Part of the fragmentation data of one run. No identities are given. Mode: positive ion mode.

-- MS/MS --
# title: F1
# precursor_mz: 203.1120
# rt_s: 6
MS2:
82.9998: 100.0
101.0104: 87.2
101.9510: 43.1
120.9408: 14.5
128.9544: 6.0
143.0214: 40.1
143.0550: 94.3
161.9708: 23.4
162.0043: 11.7
203.1131: 45.0

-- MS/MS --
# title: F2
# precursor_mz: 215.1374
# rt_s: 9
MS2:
69.9614: 4.7
71.9421: 4.5
89.0406: 4.7
112.9213: 10.6
113.9504: 100.0
114.0372: 5.6
131.0791: 5.8
131.9585: 7.2
154.9332: 12.5
154.9769: 83.3
155.9982: 5.0
173.1295: 11.0
174.0071: 12.9
196.9399: 6.5

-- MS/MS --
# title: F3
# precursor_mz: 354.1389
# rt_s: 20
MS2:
59.0489: 6.7
115.0275: 4.7
117.0230: 4.3
131.0278: 100.0
189.0663: 9.9
247.1071: 30.9
337.0976: 10.5

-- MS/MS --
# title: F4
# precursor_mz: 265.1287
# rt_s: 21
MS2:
57.0371: 6.8
59.0517: 19.0
84.0467: 23.2
91.0567: 11.4
129.0662: 21.9
130.0494: 100.0
131.0339: 47.6
136.0745: 21.8
147.0741: 12.9
167.0850: 13.8
183.0444: 9.0
189.0721: 13.7
201.0498: 17.9
207.0834: 9.6
219.0981: 12.8
230.0932: 8.1
247.1155: 35.6
248.0921: 25.1

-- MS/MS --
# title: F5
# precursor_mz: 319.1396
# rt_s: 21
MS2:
110.9994: 4.9
121.0275: 13.9
138.9930: 34.2
228.0942: 4.2
233.0357: 100.0
241.0959: 7.1
255.1114: 5.4
256.0946: 9.4
284.0938: 5.7
302.1059: 11.4

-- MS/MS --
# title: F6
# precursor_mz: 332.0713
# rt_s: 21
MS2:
78.0355: 3.9
95.0608: 21.3
121.0421: 17.4
149.0591: 0.9
164.0831: 12.6
168.9946: 0.9
223.0633: 2.2
227.1178: 7.1
254.0758: 5.2
272.1154: 8.2
273.1392: 1.2
300.1445: 11.4
315.0671: 3.9
315.1360: 10.3
315.1798: 3.9
332.0681: 100.0

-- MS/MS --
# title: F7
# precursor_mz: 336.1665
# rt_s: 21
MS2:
55.0243: 13.9
59.0513: 11.6
104.9941: 4.4
113.0613: 74.6
114.0724: 6.2
131.0332: 41.1
135.0119: 8.4
177.0393: 9.6
213.0988: 4.2
220.0319: 10.7
247.1150: 5.7
254.0258: 27.6
276.0410: 7.2
318.1247: 10.3
319.0763: 15.5
319.1411: 100.0
336.1689: 42.9

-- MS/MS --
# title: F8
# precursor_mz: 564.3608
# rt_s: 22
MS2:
89.0610: 4.7
133.0850: 10.5
136.9361: 6.5
177.1133: 7.5
218.9454: 5.3
219.9544: 4.0
268.9988: 4.4
285.9715: 7.0
300.9408: 3.3
301.9537: 3.3
318.1523: 3.6
399.9393: 4.0
448.9862: 7.1
465.9647: 6.2
481.9766: 3.5
504.2475: 5.4
547.3288: 29.8
564.3585: 100.0

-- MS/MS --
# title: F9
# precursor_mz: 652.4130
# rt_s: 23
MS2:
136.9393: 26.5
276.9012: 19.0
292.8744: 51.6
294.8744: 12.3
307.0109: 12.5
308.0190: 21.3
316.9206: 39.6
353.2189: 13.4
390.8518: 14.1
398.9169: 17.1
456.8699: 18.3
472.8560: 54.2
480.9159: 25.1
488.8379: 12.7
554.8577: 37.8
554.8826: 20.2
635.3754: 18.0
652.4137: 100.0

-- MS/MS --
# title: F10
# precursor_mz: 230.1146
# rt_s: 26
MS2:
95.0846: 0.8
107.0830: 2.4
109.1007: 2.4
111.0424: 2.4
119.0896: 3.4
121.1051: 6.0
128.9845: 2.6
137.0963: 8.6
149.1370: 3.8
153.0937: 2.9
177.1208: 9.3
195.0978: 3.2
195.1382: 17.9
212.1603: 2.3
213.1179: 5.5
213.1419: 10.2
213.1569: 3.9
230.1139: 100.0

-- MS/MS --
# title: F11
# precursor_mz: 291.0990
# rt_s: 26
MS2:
94.9319: 0.6
167.0804: 1.6
167.0884: 6.0
291.0988: 100.0

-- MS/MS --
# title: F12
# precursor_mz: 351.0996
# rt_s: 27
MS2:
104.9889: 2.9
186.9945: 18.2
187.0099: 2.9
202.9677: 4.1
252.9152: 12.5
268.1701: 3.5
268.9976: 31.8
269.0418: 5.3
269.0804: 2.3
269.1190: 1.8
269.1363: 10.9
291.0417: 3.7
291.1151: 2.4
307.0628: 5.0
351.0988: 100.0

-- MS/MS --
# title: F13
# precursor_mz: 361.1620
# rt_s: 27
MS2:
120.9696: 1.8
136.9389: 1.8
136.9758: 4.0
180.9705: 2.5
240.9835: 4.2
241.0813: 1.6
262.9915: 2.0
278.9558: 20.3
278.9997: 1.7
279.0370: 4.7
279.0880: 1.4
301.0419: 3.1
301.0871: 1.2
301.1720: 1.3
316.9598: 3.4
326.9697: 1.8
328.9417: 1.5
361.1622: 100.0

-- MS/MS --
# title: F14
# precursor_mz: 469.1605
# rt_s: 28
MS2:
300.8385: 1.6
304.9025: 1.1
332.1235: 1.1
387.1035: 1.8
409.1018: 1.8
409.1609: 14.1
416.2834: 1.9
416.3252: 2.5
434.1533: 2.5
451.1499: 2.9
452.1658: 11.9
452.1954: 2.6
469.1606: 100.0

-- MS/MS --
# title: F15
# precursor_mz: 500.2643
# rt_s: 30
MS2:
88.1199: 5.7
105.0720: 21.9
114.0918: 19.3
119.0875: 13.2
121.0638: 17.5
129.0616: 12.0
271.2476: 5.0
281.0962: 10.2
286.0374: 5.1
320.0514: 10.8
351.2468: 8.5
387.1819: 100.0
405.3334: 12.2
411.3190: 15.4
465.3433: 16.3
465.3540: 9.8
483.3553: 39.0
500.2642: 74.0

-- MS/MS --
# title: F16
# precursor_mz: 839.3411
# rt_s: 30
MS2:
425.1384: 44.8
453.1696: 100.0
839.3466: 14.0

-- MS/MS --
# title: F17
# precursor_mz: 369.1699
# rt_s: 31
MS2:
105.0688: 31.5
106.0690: 2.5
137.0584: 4.3
236.9377: 7.5
279.0087: 2.0
287.1303: 19.6
308.9563: 2.1
351.2401: 4.6
369.1739: 100.0

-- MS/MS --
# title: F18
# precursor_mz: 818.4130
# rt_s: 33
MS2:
119.0854: 12.0
281.1389: 6.6
387.1814: 28.0
404.2081: 14.1
415.2130: 100.0
432.2398: 43.0
818.4147: 21.1

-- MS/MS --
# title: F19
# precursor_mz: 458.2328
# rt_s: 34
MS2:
119.0860: 74.9
328.9493: 9.1
441.2108: 100.0
441.2300: 36.2

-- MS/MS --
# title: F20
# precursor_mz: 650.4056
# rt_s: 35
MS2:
119.0864: 5.7
219.1744: 69.7
387.1802: 3.6
415.2110: 22.7
432.2379: 6.1
437.1917: 3.1
650.4061: 100.0

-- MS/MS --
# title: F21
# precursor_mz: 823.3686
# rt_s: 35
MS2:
409.1628: 24.4
437.1945: 100.0
823.3682: 25.4

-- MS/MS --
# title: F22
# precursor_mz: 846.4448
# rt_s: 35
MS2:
119.0854: 14.0
135.0805: 6.4
281.1389: 13.7
295.1183: 4.6
397.2023: 4.9
415.2112: 100.0
432.2379: 50.1
846.4421: 16.7

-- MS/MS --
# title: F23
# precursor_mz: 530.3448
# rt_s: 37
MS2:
88.1132: 5.0
89.0639: 7.0
98.0957: 4.0
116.1091: 21.3
116.1439: 100.0
119.0892: 4.3
133.0829: 4.7
143.1561: 9.3
329.2110: 4.9
341.1115: 14.4
415.2203: 4.8
415.2522: 10.4
415.2803: 5.5
470.1382: 13.2
477.3621: 4.4
513.3540: 12.1
513.3715: 21.9
530.3441: 44.1

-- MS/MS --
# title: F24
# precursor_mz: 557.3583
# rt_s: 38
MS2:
143.1181: 18.0
143.1544: 100.0
497.2079: 11.8
557.3641: 14.1

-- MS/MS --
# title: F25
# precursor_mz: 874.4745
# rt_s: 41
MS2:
119.0862: 6.0
415.2130: 34.9
432.2389: 6.4
443.2085: 17.7
460.2711: 100.0

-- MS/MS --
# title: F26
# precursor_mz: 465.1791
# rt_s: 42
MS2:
175.0134: 2.8
181.0258: 2.5
331.1315: 19.3
354.1972: 2.7
369.1776: 7.8
377.0872: 9.0
387.1783: 7.2
387.1973: 9.7
391.1102: 7.5
392.1187: 24.3
409.1155: 5.6
416.2164: 10.7
429.3399: 3.9
433.1597: 18.5
447.3305: 3.0
448.1725: 14.5
448.2070: 28.5
465.1822: 100.0

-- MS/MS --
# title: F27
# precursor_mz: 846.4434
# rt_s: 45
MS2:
119.0860: 11.0
135.0809: 4.2
281.1397: 10.3
415.2123: 100.0
432.2393: 28.8
846.4449: 11.8

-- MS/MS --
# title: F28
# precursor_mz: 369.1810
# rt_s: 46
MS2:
83.0506: 11.4
175.0166: 8.4
227.0475: 4.2
257.0603: 13.7
313.1213: 100.0
369.1850: 77.3

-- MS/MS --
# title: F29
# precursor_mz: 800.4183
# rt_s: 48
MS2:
119.0861: 11.2
281.1376: 6.9
313.1205: 14.8
369.1815: 62.9
386.2104: 25.7
415.2127: 100.0
432.2398: 24.1
800.4173: 25.8

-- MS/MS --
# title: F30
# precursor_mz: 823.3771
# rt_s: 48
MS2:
409.1717: 27.4
437.1949: 100.0
823.3788: 45.3

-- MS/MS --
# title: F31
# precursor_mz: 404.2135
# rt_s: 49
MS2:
105.0695: 5.0
133.0657: 5.1
175.0147: 15.8
231.0768: 4.2
275.0659: 9.1
331.1321: 52.7
387.1925: 100.0
404.2188: 10.8

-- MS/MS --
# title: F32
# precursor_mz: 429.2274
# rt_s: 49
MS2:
83.0483: 5.8
107.0854: 1.8
119.0873: 42.2
131.0890: 2.0
133.1010: 18.6
147.0697: 3.9
149.0950: 1.8
217.1743: 1.9
257.0699: 3.4
309.1617: 3.7
313.1192: 27.3
369.1833: 34.4
411.1826: 5.2
411.3300: 8.6
429.2258: 100.0

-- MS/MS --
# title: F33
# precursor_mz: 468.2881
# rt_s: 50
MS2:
83.0844: 6.1
100.1137: 31.7
165.0309: 6.5
175.0166: 5.2
184.0726: 25.9
239.1385: 10.9
331.1322: 28.3
377.0953: 5.9
387.1958: 18.5
395.1041: 43.7
415.3081: 5.7
415.3217: 6.9
427.1604: 4.7
433.1487: 11.5
433.3601: 9.0
451.1615: 100.0
451.3423: 4.8
451.3655: 5.4

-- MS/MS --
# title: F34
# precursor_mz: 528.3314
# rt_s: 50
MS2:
100.1136: 13.9
114.0914: 3.3
119.0854: 9.9
133.1029: 2.4
135.0797: 2.9
206.0100: 4.5
260.0097: 6.7
260.0239: 2.3
304.0533: 5.3
334.0549: 2.4
334.0669: 2.4
394.0755: 7.8
415.2115: 13.9
429.2266: 12.2
468.1327: 40.7
472.1506: 3.4
511.4021: 3.2
528.3304: 100.0

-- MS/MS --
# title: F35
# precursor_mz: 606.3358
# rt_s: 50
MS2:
100.1120: 5.3
331.1318: 2.3
387.1887: 2.1
395.1053: 6.2
433.1511: 2.7
451.1652: 46.4
550.2698: 21.3
606.3319: 100.0

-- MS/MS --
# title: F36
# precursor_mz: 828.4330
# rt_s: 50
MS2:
119.0851: 14.7
263.1288: 16.1
397.2032: 88.7
414.2297: 100.0
415.2116: 27.3
432.2393: 7.0
460.2701: 18.1
828.4345: 19.6

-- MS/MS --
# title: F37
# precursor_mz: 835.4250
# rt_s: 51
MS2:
421.2204: 100.0
437.1961: 27.5
835.4203: 54.5

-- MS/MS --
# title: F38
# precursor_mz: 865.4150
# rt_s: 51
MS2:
433.1781: 6.8
434.1783: 6.3
437.1965: 38.1
451.1531: 10.4
451.2119: 100.0
453.1689: 18.9
865.4156: 36.9

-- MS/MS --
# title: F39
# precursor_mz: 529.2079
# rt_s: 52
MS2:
409.1760: 21.3
473.1477: 100.0
529.2109: 35.4

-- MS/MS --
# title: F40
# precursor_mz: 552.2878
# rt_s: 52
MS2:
331.1326: 11.6
377.0919: 6.5
387.1923: 9.1
395.1032: 16.8
433.1561: 9.2
451.1639: 100.0
496.2201: 8.5
552.2830: 69.7

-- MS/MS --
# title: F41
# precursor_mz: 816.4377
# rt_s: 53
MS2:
119.0851: 9.8
133.0644: 12.6
251.1270: 53.6
281.1392: 6.9
385.2006: 46.0
402.2254: 34.2
415.2112: 100.0
432.2379: 32.7
816.4322: 37.2

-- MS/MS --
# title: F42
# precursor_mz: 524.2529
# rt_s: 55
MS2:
331.1318: 13.9
377.0933: 5.6
387.1938: 7.6
395.1019: 23.1
433.1551: 8.1
451.1662: 100.0
507.2290: 6.8
524.2565: 14.7

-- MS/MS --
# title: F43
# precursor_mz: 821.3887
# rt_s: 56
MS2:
407.1841: 100.0
437.1951: 94.5
821.3858: 42.8

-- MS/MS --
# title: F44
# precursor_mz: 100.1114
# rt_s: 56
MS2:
55.0575: 100.0
83.0875: 77.2
100.1137: 71.7

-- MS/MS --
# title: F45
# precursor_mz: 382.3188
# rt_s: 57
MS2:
71.0838: 5.2
88.1191: 4.2
89.0596: 7.2
89.0687: 4.8
133.0638: 12.4
133.0866: 18.6
171.0821: 4.4
185.1370: 4.6
215.1991: 19.3
215.2098: 5.0
239.1489: 42.8
280.1731: 5.7
322.1735: 8.1
336.1930: 8.3
337.2419: 8.3
340.1863: 6.3
365.2875: 100.0
382.3132: 57.6

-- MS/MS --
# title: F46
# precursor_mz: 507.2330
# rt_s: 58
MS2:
111.0951: 5.8
231.0789: 7.5
331.1308: 36.7
339.2576: 20.2
377.0950: 11.7
387.1890: 16.2
395.1010: 57.4
433.1542: 11.4
447.1018: 4.6
447.1540: 7.0
451.1658: 100.0
472.3428: 7.2

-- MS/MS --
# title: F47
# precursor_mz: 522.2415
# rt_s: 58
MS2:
260.9934: 4.6
337.0255: 11.7
393.0889: 36.9
449.1501: 100.0
505.2201: 21.7
522.2405: 28.2

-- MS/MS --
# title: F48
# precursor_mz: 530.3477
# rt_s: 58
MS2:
74.0981: 10.5
88.0766: 1.9
88.1140: 5.9
116.1086: 2.7
119.0834: 2.2
184.0775: 2.0
409.1747: 3.8
410.1945: 2.1
473.1342: 3.1
473.1563: 3.4
474.1560: 30.4
495.3134: 1.8
495.4037: 2.8
513.3992: 1.9
530.3494: 100.0

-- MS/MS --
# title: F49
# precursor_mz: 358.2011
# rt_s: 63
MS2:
91.0524: 4.5
149.0227: 15.3
205.0825: 12.2
229.0369: 4.7
256.9661: 37.6
313.1448: 23.5
323.2575: 6.7
323.2962: 4.5
341.0961: 100.0
358.2042: 83.2

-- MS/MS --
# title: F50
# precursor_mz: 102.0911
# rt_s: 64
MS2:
58.0687: 8.6
60.0484: 100.0
60.0854: 13.7
74.0990: 6.0
102.0940: 96.5

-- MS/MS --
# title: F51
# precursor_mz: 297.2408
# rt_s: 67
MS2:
81.0719: 6.1
109.1021: 5.7
111.0791: 4.8
121.0272: 6.5
121.1061: 5.0
126.0624: 5.1
133.0678: 8.2
149.0235: 88.8
150.0273: 100.0
166.0042: 8.2
167.0351: 8.8
205.0890: 4.5
206.0907: 21.0
261.2234: 8.1
279.2357: 60.6
280.1632: 48.9
281.0577: 4.6
297.2443: 66.3

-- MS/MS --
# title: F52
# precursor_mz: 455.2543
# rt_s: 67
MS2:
59.0641: 54.2
391.3682: 3.4
455.2556: 100.0

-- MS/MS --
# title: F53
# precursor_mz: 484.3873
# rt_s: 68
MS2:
88.0775: 15.4
88.1133: 16.6
133.0876: 6.2
196.9530: 6.0
263.1276: 6.3
327.2006: 12.0
365.1439: 10.7
389.3449: 5.5
397.1981: 8.7
403.3607: 22.3
413.3434: 15.7
421.3674: 15.3
424.1700: 8.1
424.1837: 5.3
431.3569: 28.1
449.3618: 27.5
467.3699: 76.1
484.3887: 100.0

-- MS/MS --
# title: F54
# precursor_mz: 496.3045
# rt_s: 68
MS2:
83.0873: 9.7
100.1136: 100.0
104.1068: 5.3
119.0874: 10.4
184.0751: 20.3
185.0771: 9.7
186.0756: 7.1
263.1287: 40.9
397.2016: 69.4
478.3216: 11.1
479.3733: 5.4

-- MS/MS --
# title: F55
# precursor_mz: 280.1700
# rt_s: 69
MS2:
98.9756: 6.7
121.0290: 4.6
149.0231: 100.0
150.0268: 95.3
202.0498: 5.0
205.0883: 5.5
206.0889: 10.5

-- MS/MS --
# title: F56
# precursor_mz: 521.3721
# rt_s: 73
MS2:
104.1083: 12.4
125.0005: 5.9
184.0736: 100.0
185.0770: 30.1
503.3325: 34.2

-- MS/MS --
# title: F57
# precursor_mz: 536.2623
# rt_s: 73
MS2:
88.1124: 17.1
105.0690: 13.7
133.0621: 6.1
184.0782: 8.8
243.0178: 5.7
279.1187: 10.9
281.0458: 9.6
337.0287: 11.2
393.0857: 43.8
399.1898: 6.5
449.1478: 35.5
449.1856: 24.2
478.1868: 14.3
483.3949: 9.0
501.4003: 20.5
519.2307: 100.0
519.4008: 19.5
519.4424: 5.6

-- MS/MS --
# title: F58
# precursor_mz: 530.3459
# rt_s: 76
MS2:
83.0872: 14.8
88.0778: 17.0
88.1140: 38.9
100.1138: 47.9
249.1170: 10.5
263.2404: 23.5
281.2477: 86.9
299.2600: 19.8
317.2690: 58.3
389.2678: 100.0
415.2169: 13.0
425.2334: 6.9
431.1740: 13.9
470.1537: 10.3
479.1876: 39.3
495.4064: 9.9
513.4105: 40.9
520.3385: 25.0

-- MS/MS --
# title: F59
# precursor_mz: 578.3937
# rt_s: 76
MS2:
184.0735: 14.8
502.3297: 6.4
520.3409: 100.0
578.3917: 13.0

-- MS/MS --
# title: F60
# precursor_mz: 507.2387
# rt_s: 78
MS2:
59.0640: 21.4
447.1780: 2.9
490.2480: 1.2
507.2411: 100.0

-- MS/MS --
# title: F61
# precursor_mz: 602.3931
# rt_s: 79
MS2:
184.0731: 10.3
526.3290: 5.4
544.3409: 100.0
602.3931: 10.6

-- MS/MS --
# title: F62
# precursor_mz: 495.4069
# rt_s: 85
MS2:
184.0728: 21.8
185.0758: 7.0
267.1629: 19.4
441.3691: 6.9
450.1845: 4.0
453.1632: 14.1
454.1608: 100.0
459.3853: 5.2
477.3205: 6.7
477.3954: 8.2

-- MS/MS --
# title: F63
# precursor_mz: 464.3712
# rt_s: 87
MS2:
205.1570: 4.3
223.0500: 4.2
223.1691: 11.4
393.3147: 4.4
411.3197: 6.1
429.3394: 6.5
447.1732: 100.0
447.3533: 18.7

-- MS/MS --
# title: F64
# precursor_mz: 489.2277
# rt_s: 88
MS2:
59.0628: 13.5
105.0713: 17.2
119.0517: 3.4
119.0839: 1.8
249.1211: 1.2
341.1261: 2.1
369.1689: 0.7
416.2267: 9.3
418.3706: 7.2
436.3893: 4.8
436.4040: 1.6
472.2699: 1.6
472.3999: 3.3
489.2277: 100.0

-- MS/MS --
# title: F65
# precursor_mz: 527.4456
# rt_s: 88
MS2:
59.0638: 28.0
104.1072: 4.2
184.0737: 4.5
240.0995: 2.5
312.1270: 2.4
313.2722: 1.8
337.2756: 1.7
425.1523: 2.0
431.2008: 2.1
468.2554: 2.2
468.2838: 7.7
469.1480: 1.8
478.3162: 3.2
497.7863: 2.8
502.3268: 4.2
510.3312: 4.7
510.4022: 1.6
527.4417: 100.0

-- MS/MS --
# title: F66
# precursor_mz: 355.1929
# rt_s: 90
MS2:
59.0640: 6.2
133.0583: 9.3
159.1147: 100.0
165.0723: 41.6
187.0754: 33.3
187.1063: 11.1
188.1190: 50.0
338.2294: 59.6
355.1940: 61.1

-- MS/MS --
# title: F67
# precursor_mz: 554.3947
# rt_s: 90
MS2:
184.0734: 19.6
478.3296: 7.6
496.3409: 100.0
554.3951: 13.0

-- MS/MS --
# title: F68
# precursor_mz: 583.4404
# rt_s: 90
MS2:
184.0740: 13.9
478.3312: 6.8
496.3411: 100.0

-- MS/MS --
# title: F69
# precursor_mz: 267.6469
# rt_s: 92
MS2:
86.0954: 14.0
98.9850: 88.8
104.1090: 61.4
112.9894: 100.0
118.9244: 24.6
125.0022: 33.7
135.9235: 17.6
136.9365: 52.8
155.0454: 37.5
162.9448: 52.1
166.0656: 29.1
184.0674: 20.4
184.0779: 91.2
184.1808: 91.9
192.9569: 31.4
208.0004: 32.6
211.1152: 21.9
240.1024: 52.5

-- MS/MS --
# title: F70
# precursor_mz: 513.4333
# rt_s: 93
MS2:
89.0609: 21.9
133.0862: 32.4
134.0892: 8.7
177.1109: 14.4
178.1134: 4.2
327.2025: 83.6
328.2065: 100.0
453.1560: 4.1
478.3994: 4.5
496.3987: 34.2

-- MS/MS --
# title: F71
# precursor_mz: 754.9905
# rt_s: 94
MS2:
184.0716: 8.7
459.2462: 20.5
496.3401: 71.7
518.3204: 100.0
754.9930: 35.6

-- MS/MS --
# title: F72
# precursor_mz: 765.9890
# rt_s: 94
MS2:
459.2500: 28.3
518.3217: 100.0
765.9846: 23.0

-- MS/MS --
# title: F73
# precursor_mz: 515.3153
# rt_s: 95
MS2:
86.0978: 1.2
104.1082: 8.5
162.9464: 2.5
184.0699: 0.8
240.0983: 1.6
295.1939: 0.8
313.2742: 3.4
316.9466: 1.8
419.1815: 2.3
431.1875: 3.0
475.2182: 1.6
476.7741: 1.6
478.2673: 3.4
478.3304: 13.3
485.7740: 5.4
513.6691: 0.8
513.6934: 0.8
515.3145: 100.0

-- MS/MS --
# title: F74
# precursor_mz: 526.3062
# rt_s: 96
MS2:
104.1053: 67.7
104.1143: 50.8
119.0900: 48.3
184.0781: 15.0
327.2011: 100.0
509.4069: 74.9
518.3381: 37.8

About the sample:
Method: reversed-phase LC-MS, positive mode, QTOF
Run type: pooled QC
Title: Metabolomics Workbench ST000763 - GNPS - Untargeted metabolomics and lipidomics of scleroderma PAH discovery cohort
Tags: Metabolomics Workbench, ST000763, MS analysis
